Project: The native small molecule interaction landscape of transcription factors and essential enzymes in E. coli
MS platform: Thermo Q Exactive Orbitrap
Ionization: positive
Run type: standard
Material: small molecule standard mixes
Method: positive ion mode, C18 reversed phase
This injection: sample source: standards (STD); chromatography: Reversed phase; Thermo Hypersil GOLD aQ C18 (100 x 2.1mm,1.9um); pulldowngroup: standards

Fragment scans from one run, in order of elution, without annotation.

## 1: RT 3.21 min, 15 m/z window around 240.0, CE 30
strong (>30%): 72.938 90.948 121.029 144.994 187.005 198.047 213.070 214.041 225.021 228.057 231.081
medium (5-30%): 70.959 84.960 107.049 108.958 174.989 193.065 205.016 216.037 226.893 229.064 240.048

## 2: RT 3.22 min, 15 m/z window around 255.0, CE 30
strong (>30%): 84.960 121.029 198.047 228.031 228.057 242.036 246.041 251.070
medium (5-30%): 72.938 131.049 175.039 187.005 189.055 201.054 203.070 213.070 214.041 215.069 239.971 241.972 243.064 245.069

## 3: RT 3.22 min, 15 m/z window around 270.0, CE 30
strong (>30%): 167.070 225.021 225.992 239.971 241.016 243.032 244.003 261.042 269.010
medium (5-30%): 55.935 137.060 223.005 224.987 225.957 229.987 240.977 241.972 242.038 242.992 245.007 253.987 257.981

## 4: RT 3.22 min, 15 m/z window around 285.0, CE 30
strong (>30%): 121.029 189.055 243.065 251.070
medium (5-30%): 95.050 105.034 122.032 131.049 163.039 175.039 190.058 199.039 201.054 203.070 215.070 225.055 231.064 244.068 252.074 261.076 279.087 285.095

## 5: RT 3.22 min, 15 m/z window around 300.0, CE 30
strong (>30%): 167.070 225.021 239.971 244.002 269.010 274.049 283.057 285.995 287.022 288.065
medium (5-30%): 105.034 121.029 175.038 213.054 218.868 241.015 241.971 243.031 245.069 261.043 270.014 276.024

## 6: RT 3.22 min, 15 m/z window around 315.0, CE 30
strong (>30%): 261.042 302.043
medium (5-30%): 61.011 72.938 79.022 90.948 93.037 145.076 167.070 174.091 187.006 218.868 225.022 242.037 243.032 255.070 259.047 262.044 292.019 303.036 306.034 309.059

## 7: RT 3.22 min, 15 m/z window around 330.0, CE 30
strong (>30%): 84.960 89.060 93.037 98.984 105.034 167.072 174.091 182.096 228.031 261.042 271.048 302.995 305.128 325.291 327.066
medium (5-30%): 133.086 180.984 186.927 234.969 309.058 321.020 328.239

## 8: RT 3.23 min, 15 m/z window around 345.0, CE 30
strong (>30%): 153.054 154.062 197.044
medium (5-30%): 65.039 69.045 77.042 91.054 93.038 95.049 105.034 111.044 136.062 141.055 167.070 169.049 174.091 175.094 193.105 251.070 285.995 319.080 329.323

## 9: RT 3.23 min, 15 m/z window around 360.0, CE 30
strong (>30%): 251.070 331.075
medium (5-30%): 76.076 105.034 121.029 131.049 174.091 191.068 252.073 261.042 279.066 288.057 306.068 316.089 332.079 334.062 346.098 349.086
weak (<5%): 72.938 167.070 191.034 307.071

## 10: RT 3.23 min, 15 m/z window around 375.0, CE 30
strong (>30%): 214.041 229.092 302.072 302.994 310.098 325.123 330.104 333.005 348.115 351.016 363.138
medium (5-30%): 174.092 247.102 252.979 268.052 290.994 303.999 331.075 349.119 352.020 364.147 366.124

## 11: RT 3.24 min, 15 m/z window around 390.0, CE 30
strong (>30%): 245.070 361.036 376.060
medium (5-30%): 149.023 227.059 239.972 241.972 243.968 244.002 263.080 318.018 331.076 346.014 360.028 362.039 364.022 375.052 377.063 378.065 379.056 379.132 390.076

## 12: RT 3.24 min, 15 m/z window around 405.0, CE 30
strong (>30%): 261.042
medium (5-30%): 168.078 187.005 191.118 225.021 243.031 262.045 279.053 383.165 401.175
weak (<5%): 72.938 90.948 128.963 144.995 167.070 177.000 205.016 241.015 259.047 260.045 393.098 405.062
